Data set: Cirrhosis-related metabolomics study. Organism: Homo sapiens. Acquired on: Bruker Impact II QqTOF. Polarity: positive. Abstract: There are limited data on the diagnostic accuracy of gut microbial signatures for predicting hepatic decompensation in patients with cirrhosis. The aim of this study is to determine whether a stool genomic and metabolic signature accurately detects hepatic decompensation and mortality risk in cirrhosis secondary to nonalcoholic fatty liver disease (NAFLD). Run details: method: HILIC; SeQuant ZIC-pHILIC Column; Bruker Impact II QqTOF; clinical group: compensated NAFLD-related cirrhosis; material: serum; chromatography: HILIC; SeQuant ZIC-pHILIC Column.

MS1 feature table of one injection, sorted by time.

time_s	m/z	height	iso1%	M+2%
587	83.063	1.8e3	-	-
587	204.129	1.5e3	-	-
587	109.032	1.4e3	-	-
587	300.284	1.0e3	-	-
589	151.080	1.9e3	-	-
589	74.026	1.9e3	-	-
589	164.068	1.5e3	-	-
589	91.042	6.1e2	-	-
592	69.036	8.3e2	-	-
592	810.606	5.5e2	-	-
595	116.074	2.6e3	-	-
595	213.117	9.6e2	-	-
595	175.076	8.9e2	-	-
595	144.106	5.2e2	-	-
595	205.063	4.2e2	-	-
598	476.285	4.7e2	-	-
598	119.093	3.9e2	-	-
601	113.111	2.0e3	-	-
601	95.064	1.4e3	-	-
604	131.122	1.5e3	-	-
604	393.247	5.2e2	-	-
607	123.059	6.5e2	-	-
607	411.259	6.1e2	-	-
607	169.151	4.7e2	-	-
609	157.175	8.7e2	-	-
611	155.075	2.2e3	-	-
611	199.104	1.9e3	-	-
611	173.086	1.9e3	-	-
611	266.129	1.3e3	-	-
611	124.091	1.2e3	-	-
611	126.070	5.5e2	-	-
611	786.615	4.5e2	-	-
614	127.043	7.1e2	-	-
617	553.068	2.7e3	-	-
617	311.205	1.8e3	-	-
617	315.239	1.8e3	-	-
617	707.084	1.8e3	-	-
617	721.063	1.3e3	-	-
617	874.082	1.2e3	-	-
617	654.082	1.1e3	-	-
617	605.571	8.7e2	-	-
617	579.569	8.3e2	-	-
617	764.081	7.9e2	-	-
617	156.082	7.0e2	-	-
617	877.080	6.6e2	-	-
617	577.572	5.6e2	-	-
617	729.416	5.4e2	-	-
620	554.066	2.5e3	52	48
620	740.578	2.4e3	-	-
620	167.075	2.4e3	-	-
620	741.576	2.1e3	-	-
620	819.085	2.1e3	71	88
620	611.063	2.0e3	-	-
620	790.586	2.0e3	-	-
620	444.065	1.9e3	-	-
620	742.574	1.7e3	-	-
620	448.059	1.7e3	-	-
620	737.583	1.7e3	-	-
620	101.027	1.6e3	-	-
620	550.071	1.6e3	-	-
620	551.071	1.5e3	-	-
620	503.059	1.5e3	-	-
620	908.754	1.4e3	-	-
620	789.582	1.4e3	-	-
620	340.054	1.4e3	-	-
620	767.075	1.3e3	-	-
620	666.063	1.3e3	-	-
620	873.089	1.2e3	-	-
620	181.042	1.1e3	-	-
620	495.071	1.1e3	-	-
620	139.080	1.1e3	-	-
620	607.565	1.1e3	-	-
620	817.083	1.1e3	-	-
620	875.083	1.0e3	-	-
620	336.061	1.0e3	-	-
620	282.108	1.0e3	-	-
620	578.571	1.0e3	-	-
620	907.424	9.1e2	-	-
620	871.084	8.6e2	-	-
620	214.097	8.2e2	-	-
620	152.075	7.2e2	-	-
620	608.570	7.0e2	-	-
620	770.072	5.6e2	-	-
620	821.744	5.4e2	-	-
623	501.061	2.7e3	-	-
623	177.080	2.4e3	-	-
623	738.581	2.3e3	-	-
623	739.581	2.2e3	-	-
623	93.069	1.8e3	-	-
623	822.079	1.8e3	-	-
623	910.086	1.5e3	-	-
623	445.065	1.4e3	-	-
623	606.571	1.4e3	-	-
623	872.089	1.2e3	-	-
623	911.417	9.7e2	-	-
623	908.085	9.6e2	-	-
623	580.566	9.2e2	-	-
623	912.081	7.8e2	-	-
623	602.078	7.7e2	-	-
623	732.076	7.7e2	-	-
623	604.575	7.3e2	-	-
623	730.075	6.2e2	-	-
626	85.053	1.9e3	-	-
626	71.040	1.1e3	-	-
626	876.075	9.9e2	-	-
629	87.058	2.1e3	-	-
629	70.068	1.3e3	-	-
629	106.090	6.1e2	-	-
632	85.032	1.7e3	-	-
632	162.081	1.1e3	-	-
632	114.059	9.4e2	-	-
635	295.119	1.6e3	-	-
635	332.150	1.6e3	-	-
638	192.029	8.1e2	-	-
638	733.339	6.9e2	-	-
638	278.130	5.5e2	-	-
638	338.197	4.8e2	-	-
641	117.117	2.3e3	-	-
641	128.035	1.6e3	-	-
641	388.163	1.2e3	-	-
641	144.070	1.0e3	-	-
641	155.047	9.1e2	-	-
644	328.146	2.7e3	-	-
644	205.087	2.0e3	-	-
644	447.113	1.6e3	-	-
644	344.142	5.7e2	-	-
647	309.135	2.1e3	-	-
647	503.187	9.2e2	-	-
648	88.043	2.2e3	-	-
650	171.100	7.6e2	-	-
650	188.180	4.4e2	-	-
651	178.014	7.0e2	-	-
651	204.129	6.8e2	-	-
651	86.100	4.4e2	-	-
651	156.031	1.3e3	-	-
652	191.071	1.4e3	-	-
652	302.127	7.2e2	-	-
652	260.081	6.1e2	-	-
654	274.096	1.1e3	-	-
654	302.130	6.9e2	-	-
654	126.106	5.7e2	-	-
654	180.091	5.2e2	-	-
656	176.071	2.2e3	-	-
656	175.124	6.2e2	-	-
661	312.117	7.4e2	-	-
663	374.137	4.8e2	-	-
663	344.142	1.1e3	-	-
663	332.148	4.1e2	-	-
664	140.006	9.1e2	-	-
664	335.078	6.5e2	-	-
665	157.022	1.8e3	-	-
665	88.042	5.9e2	-	-
665	195.024	5.2e2	-	-
666	159.001	1.4e3	-	-
666	282.124	1.0e3	-	-
666	310.135	9.7e2	-	-
667	175.033	1.4e3	-	-
668	262.044	1.2e3	-	-
668	496.349	7.0e2	-	-
669	83.025	5.3e2	-	-
669	315.238	3.8e2	-	-
670	219.059	7.1e2	-	-
670	218.039	5.2e2	-	-
670	235.056	4.6e2	-	-
670	158.018	5.8e2	-	-
671	116.990	1.2e3	-	-
672	120.069	4.1e2	-	-
673	177.012	1.1e3	-	-
673	328.146	7.0e2	-	-
673	411.257	5.5e2	-	-
674	212.081	7.6e2	-	-
674	149.067	5.4e2	-	-
675	220.087	1.1e3	-	-
675	147.081	5.1e2	-	-
677	125.075	5.1e2	-	-
677	219.059	4.4e2	-	-
678	238.098	5.6e2	-	-
678	217.042	1.4e3	-	-
679	212.100	6.0e2	-	-
683	311.207	6.2e2	-	-
685	315.237	5.7e2	-	-
685	116.075	7.1e2	-	-
686	124.091	8.2e2	-	-
687	383.121	4.6e2	-	-
691	139.043	8.3e2	-	-
691	119.093	5.4e2	-	-
694	171.101	5.7e2	-	-
695	280.146	5.2e2	-	-
699	140.006	5.6e2	-	-
700	304.168	4.4e2	-	-
702	200.047	4.5e2	-	-
702	120.069	3.6e2	-	-
704	124.091	7.5e2	-	-
704	125.074	5.4e2	-	-
715	203.056	6.0e2	-	-
716	448.151	8.7e2	-	-
721	158.087	4.5e2	-	-
724	125.075	7.1e2	-	-
726	315.238	6.4e2	-	-
726	243.033	5.0e2	-	-
